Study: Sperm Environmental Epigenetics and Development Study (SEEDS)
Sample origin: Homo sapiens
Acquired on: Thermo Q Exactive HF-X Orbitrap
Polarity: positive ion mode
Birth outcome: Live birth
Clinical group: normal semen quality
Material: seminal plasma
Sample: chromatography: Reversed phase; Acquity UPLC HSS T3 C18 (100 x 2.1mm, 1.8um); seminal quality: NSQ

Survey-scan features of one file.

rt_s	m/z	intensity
115	158.1176	1.6e6
115	316.1365	1.2e6
116	166.0723	6.8e6
116	176.0658	6.5e6
116	188.0542	5.1e6
116	184.1332	3.0e6
116	447.2025	1.6e6
116	203.0525	1.3e6
116	448.2108	1.1e6
116	347.1487	1.0e6
117	232.0266	2.5e6
121	338.1688	1.2e7
121	434.2013	1.2e7
121	118.1227	1.0e7
121	127.0369	9.6e6
121	230.1135	7.4e6
121	231.0975	7.3e6
121	344.1338	5.2e6
121	323.8175	2.1e6
121	253.0794	2.0e6
121	365.1740	1.4e6
121	329.1634	1.1e6
121	158.0813	1.0e6
121	326.1232	1.0e6
123	350.8405	2.5e7
123	120.9809	9.8e6
123	229.1239	9.1e6
123	204.9794	7.5e6
123	189.0071	6.8e6
123	259.0924	6.1e6
123	91.0389	5.5e6
123	87.0441	4.8e6
123	98.9842	4.8e6
123	525.7578	3.6e6
123	314.1232	3.4e6
123	105.0547	3.3e6
123	140.0683	2.9e6
123	101.0962	2.5e6
123	183.0907	2.2e6
123	72.0808	1.8e6
123	281.0743	1.6e6
123	188.1156	1.6e6
123	362.6539	1.5e6
123	102.1152	1.3e6
123	226.0685	1.2e6
123	296.1128	1.2e6
123	124.0371	1.0e6
124	266.6398	8.4e6
124	329.1454	4.7e6
124	351.1274	2.0e6
124	257.6345	1.7e6
126	86.0601	3.7e6
126	184.0500	1.1e6
127	204.1231	2.1e6
127	258.1334	2.0e6
127	174.9915	1.2e6
127	186.1490	1.0e6
129	415.6923	1.6e6
129	129.0184	1.2e6
129	415.9429	1.1e6
130	102.9703	1.8e7
130	294.1545	1.6e7
130	193.0681	1.5e7
130	118.1227	1.3e7
130	120.9809	1.2e7
130	136.9533	1.2e7
130	85.0284	1.1e7
130	118.9427	7.5e6
130	337.4930	5.8e6
130	90.9478	4.3e6
130	316.4978	3.8e6
130	240.1205	3.5e6
130	159.0653	3.2e6
130	167.9716	2.9e6
130	148.9759	2.9e6
130	144.9976	2.8e6
130	127.0391	2.5e6
130	172.9925	2.4e6
130	144.1020	2.3e6
130	177.9562	2.2e6
130	143.0339	2.1e6
130	219.1358	1.7e6
130	108.9584	1.7e6
130	115.0390	1.4e6
130	123.9455	1.3e6
130	135.9455	1.2e6
130	227.9383	1.1e6
130	372.9442	1.0e6
132	73.0648	1.2e7
132	149.9611	8.1e6
132	157.0472	1.9e6
132	164.9482	1.9e6
132	185.0421	1.4e6
132	130.9819	1.2e6
132	89.0597	1.1e6
132	125.9612	1.0e6
133	129.0659	3.4e6
135	394.7022	7.2e6
135	394.9529	5.4e6
135	661.3155	2.8e6
135	350.1345	2.6e6
135	233.7588	2.5e6
135	358.1206	1.4e6
135	342.1520	1.3e6
135	357.6167	1.1e6
136	189.0071	6.1e6
136	204.9794	4.7e6
136	127.0367	3.1e6
136	207.0176	2.8e6
136	525.9344	1.8e6
138	223.0636	2.1e7
138	118.1227	1.7e7
138	150.9689	1.2e7
138	132.9583	1.1e7
138	120.9809	1.1e7
138	201.0870	4.7e6
138	537.7445	1.8e6
139	276.1440	1.9e7
139	387.1509	9.2e6
139	376.8053	4.8e6
139	381.7933	3.4e6
139	556.7224	2.9e6
139	127.0503	2.0e6
139	409.1329	1.9e6
139	213.0526	1.6e6
141	104.1070	2.6e7
141	239.1026	1.1e7
141	409.1900	2.4e6
142	409.9410	2.8e7
142	395.1905	2.4e7
142	410.1916	2.4e7
142	546.2527	7.3e6
142	376.6503	1.2e6
144	223.0637	1.9e7
144	118.1227	1.7e7
144	150.9690	1.4e7
144	132.9584	1.3e7
144	230.1135	1.1e7
144	120.9809	1.1e7
144	256.7575	1.9e6
144	403.5304	1.2e6
145	418.1931	1.4e7
145	294.1546	1.1e7
145	423.8532	7.4e6
145	261.4295	2.5e6
145	383.6581	2.1e6
145	258.1335	2.1e6
145	459.2198	1.7e6
145	420.6595	1.0e6
147	366.6797	2.8e7
147	276.7730	1.0e7
147	386.6772	9.1e6
147	790.3586	9.1e6
147	381.1566	7.6e6
147	406.6734	7.3e6
147	397.1717	6.8e6
147	234.1336	4.7e6
147	414.6559	4.0e6
147	195.1129	3.5e6
147	98.9188	2.8e6
147	282.0971	2.8e6
147	392.1478	2.7e6
147	422.6420	2.7e6
147	744.3279	2.4e6
147	422.1381	2.1e6
147	400.1301	1.8e6
147	99.0441	1.8e6
147	281.7612	1.4e6
148	134.1176	9.2e6
148	349.6405	4.7e6
148	326.4930	1.3e6
150	503.2099	5.0e6
150	306.1659	3.7e6
150	132.0657	1.3e6
150	271.0818	1.1e6
151	361.1716	1.9e7
151	297.4716	1.8e7
151	428.8691	5.6e6
151	201.1234	4.1e6
151	86.0601	3.7e6
151	161.0122	1.7e6
151	133.0609	1.1e6
152	224.5950	1.5e7
152	172.1332	4.8e6
154	267.1499	5.6e6
154	128.0707	5.4e6
154	130.9653	1.6e6
155	252.1084	1.8e7
155	338.1688	5.1e6
157	132.9583	1.4e7
157	525.7157	1.4e7
157	153.0659	1.4e7
157	175.0479	1.2e7
157	260.1491	1.0e7
157	154.0499	4.4e6
157	269.1131	4.4e6
157	187.1078	2.3e6
157	191.9721	1.6e6
158	662.3192	4.6e6
158	212.1029	4.1e6
